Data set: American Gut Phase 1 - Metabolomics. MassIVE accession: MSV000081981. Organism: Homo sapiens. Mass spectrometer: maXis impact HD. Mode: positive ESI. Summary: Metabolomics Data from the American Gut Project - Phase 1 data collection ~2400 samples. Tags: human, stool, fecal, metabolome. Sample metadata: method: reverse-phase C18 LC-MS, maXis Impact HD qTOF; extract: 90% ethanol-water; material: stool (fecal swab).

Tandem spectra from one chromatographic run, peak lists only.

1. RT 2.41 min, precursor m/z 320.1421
strong (>30%): 320.1401
medium (5-30%): 102.0883 114.0526 128.0552 145.0198 161.0624 164.0684 173.1362 178.1116 191.9441 204.0411 218.1142 240.0923 243.1219 249.8742 257.7137 274.8228 275.1083 281.0488 285.0923 285.1374 296.9000 297.0796 301.1665 303.0961 303.1360 318.1414 318.1841

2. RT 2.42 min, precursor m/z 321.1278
strong (>30%): 319.1366 321.1324
weak (<5%): 84.0801 95.0478 119.0019 128.0576 163.0258 179.9826 189.0514 207.0558 222.9542 225.0737 245.0988 256.1783 261.1328 276.1107 277.0682 285.0521 287.1553 293.1517 299.0472 302.1212 302.8630 303.1409 305.1161 318.7729 319.0436 319.0963

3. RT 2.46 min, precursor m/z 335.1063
strong (>30%): 333.1172 335.1070
medium (5-30%): 163.0304 221.0713 275.1106 276.1150 277.0977
weak (<5%): 115.0075 139.1145 144.0636 163.1240 163.1462 177.0325 179.0853 189.0429 190.0475 207.0548 233.0697 236.2021 242.0985 258.9665 267.8389 267.9957 274.0975 291.1056 299.2321 318.2157 324.1411

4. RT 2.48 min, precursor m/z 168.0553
strong (>30%): 84.9597 168.0554
medium (5-30%): 115.0089 117.0402 121.0767 125.0355 125.0820 126.0423 138.0364 139.0506 140.1241 148.0587 148.1842 150.0535 151.0088 160.9818
weak (<5%): 107.0469 134.1001

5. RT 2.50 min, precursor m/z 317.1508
strong (>30%): 227.0815 299.1013 317.1545
medium (5-30%): 89.0657 95.0837 99.0563 132.0827 133.0816 149.0325 149.0768 158.0774 159.0106 159.0984 201.0625 219.0261 237.1824 251.0287 261.1350 263.0818 277.1253 279.1545 284.1137 297.1522 299.1543 300.1121 301.1191 302.1276 315.1927

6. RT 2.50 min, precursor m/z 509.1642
strong (>30%): 509.1616
medium (5-30%): 137.0790 148.1182 190.0910 211.0036 223.0982 235.0911 245.0386 290.0705 327.0198 358.6715 365.1328 391.1287 399.1345 426.6523 442.1940 476.2176 488.2373 489.1742 493.1841 506.1837 507.1552
weak (<5%): 130.0633 166.0461 307.9910 349.1876 365.1783 415.1907

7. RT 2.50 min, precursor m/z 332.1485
strong (>30%): 85.1018 87.0440 112.0398 116.0703 133.0865 140.0686 145.0867 162.0552 172.0737 187.1437 195.0896 207.1249 228.0522 232.0794 233.1211 237.0629 238.1041 246.1298 251.1429 259.1306 287.1148 295.1494 310.0677 312.0871 314.1624 315.0808 315.1323 332.1486

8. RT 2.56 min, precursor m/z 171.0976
strong (>30%): 171.0978
medium (5-30%): 117.0561 130.0593 136.0736 141.0635 154.1242
weak (<5%): 91.9727 96.0563 106.9925 109.9688 113.0961 134.0902 135.0970 141.0262 144.9400 149.9381 150.0176 159.0660 160.0716

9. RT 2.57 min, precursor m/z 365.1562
strong (>30%): 363.1624 365.1561
medium (5-30%): 305.1555
weak (<5%): 167.0792 169.0527 178.1274 182.0842 189.0605 198.0418 208.0992 213.0864 222.0827 233.0687 234.1165 243.1368 255.8259 258.1388 277.0969 279.1279 293.1125 306.0820 307.1596 319.1232 320.1501 342.9942 345.2060 348.1382 363.2086

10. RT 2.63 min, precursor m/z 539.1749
strong (>30%): 539.1721
medium (5-30%): 371.1189 419.2234 520.3124 521.2172
weak (<5%): 123.0816 142.9397 153.0564 160.0801 222.0460 223.0945 269.0926 272.0843 290.1978 326.1191 329.1490 381.1269 413.1384 413.2589 420.2331 439.2447 441.0328 442.0743 475.5213 493.1632 507.1376 508.0553 537.1630

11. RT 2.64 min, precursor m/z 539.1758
strong (>30%): 539.1756
medium (5-30%): 419.2278 521.2254 537.2441
weak (<5%): 164.0632 199.1543 232.1112 239.0884 248.1207 255.0449 294.1316 319.1025 322.1080 361.0685 373.1748 391.1306 401.1255 412.9059 416.2326 437.2450 457.1173 463.9375 467.5040 485.2206 502.6147 509.2805 536.4155 537.1307

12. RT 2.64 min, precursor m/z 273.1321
strong (>30%): 273.1291
medium (5-30%): 94.0722 115.0564 116.9621 129.1031 138.0535 144.0434 175.1465 188.0672 193.0861 214.0886 218.8712 222.9425 227.0444 229.0481 233.0718 241.0930 257.1175 270.2052
weak (<5%): 213.1110 255.1541

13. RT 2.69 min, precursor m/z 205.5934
strong (>30%): 126.0439 139.0535 161.0656 163.0276 183.0777 189.0436
medium (5-30%): 89.0588 118.9986 131.0902 133.0709 140.0542 145.0177 148.0570 152.0607 169.1166 170.0632 171.0116 174.0712 175.0784 181.0361 182.0283 184.0848 186.1291 193.9879 196.0832 196.9012 203.0544 204.0922

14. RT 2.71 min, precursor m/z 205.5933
strong (>30%): 139.0525 161.0649 183.0787
medium (5-30%): 100.9924 141.1486 145.0178 148.0617 160.0657 163.0291 169.1209 181.0396 187.0292 189.0451
weak (<5%): 130.0912 140.1413 159.1151 174.0518 174.0692 182.0135 183.0307 184.0747 186.1516 188.0742 190.0435

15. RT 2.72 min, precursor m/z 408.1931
strong (>30%): 349.1842 408.1920
medium (5-30%): 350.1892

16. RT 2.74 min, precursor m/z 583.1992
strong (>30%): 583.2026
medium (5-30%): 121.0684 124.9935 157.0905 176.0863 188.0658 267.1494 309.1271 311.0347 311.1314 311.1793 313.1611 315.1000 335.0556 363.1094 379.8827 390.4069 425.1387 460.2113 481.2590 483.1066 483.2663 497.0136 514.9985 535.5826 568.2904 573.8254 574.1342

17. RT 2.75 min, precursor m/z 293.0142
strong (>30%): 293.0143
medium (5-30%): 81.0686 125.0935 131.0519 134.0591 141.1160 145.0527 159.0080 172.0777 177.9117 182.0124 195.1336 215.0262 220.0499 229.1015 230.0471 244.0632 266.0148 272.0524 275.1458 280.9319 291.1293

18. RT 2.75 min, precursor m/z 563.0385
strong (>30%): 293.0144
medium (5-30%): 271.0301 294.0126 295.0104 311.0229
weak (<5%): 156.0108 168.0725 176.9816 179.0494 270.7673 273.0185 291.9859 293.0594 326.9991 363.1239 385.8129 392.2320 412.9776 422.1026 427.1408 438.0356 448.6736 466.0067 481.2638 482.2833 483.3569 492.0718 549.2418

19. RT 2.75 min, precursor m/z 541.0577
strong (>30%): 156.0116 271.0326
medium (5-30%): 272.0337
weak (<5%): 92.0486 108.0446 157.0157 158.0101 177.9763 269.1381 270.2888 273.0273 526.3005 539.2413

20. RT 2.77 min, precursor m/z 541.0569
strong (>30%): 156.0121 271.0317
medium (5-30%): 272.0342 273.0268
weak (<5%): 108.0453 116.0278 157.0146 269.1421 274.0313

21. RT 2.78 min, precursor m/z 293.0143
strong (>30%): 293.0147
medium (5-30%): 95.0879 111.0842 128.0736 136.0738 146.0537 156.0331 171.1003 193.1437 207.0020 207.0539 207.1121 238.1062 240.1037 250.1483 257.0859 258.1940 271.0279 271.1312
weak (<5%): 141.1309 193.9488 199.9487 202.1030 234.0849 274.0778 277.1997

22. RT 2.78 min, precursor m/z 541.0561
strong (>30%): 156.0114 271.0321
medium (5-30%): 227.1030 272.0357 273.0294
weak (<5%): 90.0639 122.0629 157.0157 158.0080 164.0043 166.0568 176.0180 177.9777 212.0076 221.1362 246.0827 263.0789 273.1164 283.0867 312.1483 317.2150 352.1363 453.2074 522.2421 524.2705 538.2855 539.2281 539.2705

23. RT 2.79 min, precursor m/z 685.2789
strong (>30%): 415.2529
medium (5-30%): 89.0598 133.0877 177.1116 221.1413 271.0336 285.1249 416.2584 417.2566
weak (<5%): 100.0758 101.0654 117.0946 156.0115 213.1108 218.0778 250.0906 318.1195 346.0779 359.1290 387.2001 431.1097 452.1385 480.6601 538.1865 552.1533 639.2200 666.2474 682.2053

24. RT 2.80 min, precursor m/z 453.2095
strong (>30%): 451.2137 453.2095
medium (5-30%): 393.2112
weak (<5%): 394.2092 450.2072

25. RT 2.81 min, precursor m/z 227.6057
strong (>30%): 161.0655 183.0788 189.0419 205.0929 207.0535
medium (5-30%): 89.0612 125.9930 139.0502 145.0190 148.0560 149.0951 152.0613 160.0570 163.0258 168.0925 181.0392 184.0825 187.9053 195.0656 196.0788 222.0522 226.0685
weak (<5%): 126.0433 141.9597 155.9799 167.1031 181.9512 187.0005

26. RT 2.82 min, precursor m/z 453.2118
strong (>30%): 451.2155
medium (5-30%): 393.2107 453.2144
weak (<5%): 394.2157

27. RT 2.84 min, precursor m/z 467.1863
strong (>30%): 465.1950 467.1930
medium (5-30%): 407.1842 408.1951
weak (<5%): 167.0326 174.1007 182.0500 184.1078 213.0947 219.1245 225.1225 231.0830 233.0509 233.1325 248.1522 262.1110 279.0173 287.1626 302.1042 303.1150 328.2089 331.1126 368.1370 380.1179 415.1502 435.2308 465.1087 465.4137

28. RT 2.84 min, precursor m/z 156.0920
strong (>30%): 156.0917
medium (5-30%): 80.0607 95.0815 97.0660 108.0432 131.0497 134.0339 135.0564 136.1116 144.0693 146.0587
weak (<5%): 108.0786

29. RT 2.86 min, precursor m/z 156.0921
strong (>30%): 156.0902
medium (5-30%): 80.0490 82.0646 85.0662 94.0651 110.0982 114.9437 115.9616 116.0730 116.9771 125.9873 128.0099 128.0619 145.0512 153.0726
weak (<5%): 113.9364

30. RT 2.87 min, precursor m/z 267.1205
strong (>30%): 267.1235
medium (5-30%): 89.0534 115.0530 119.0853 129.0220 130.0413 137.0595 147.0718 148.0674 158.0580 203.1178 205.0422 222.0724 232.0839 251.0897
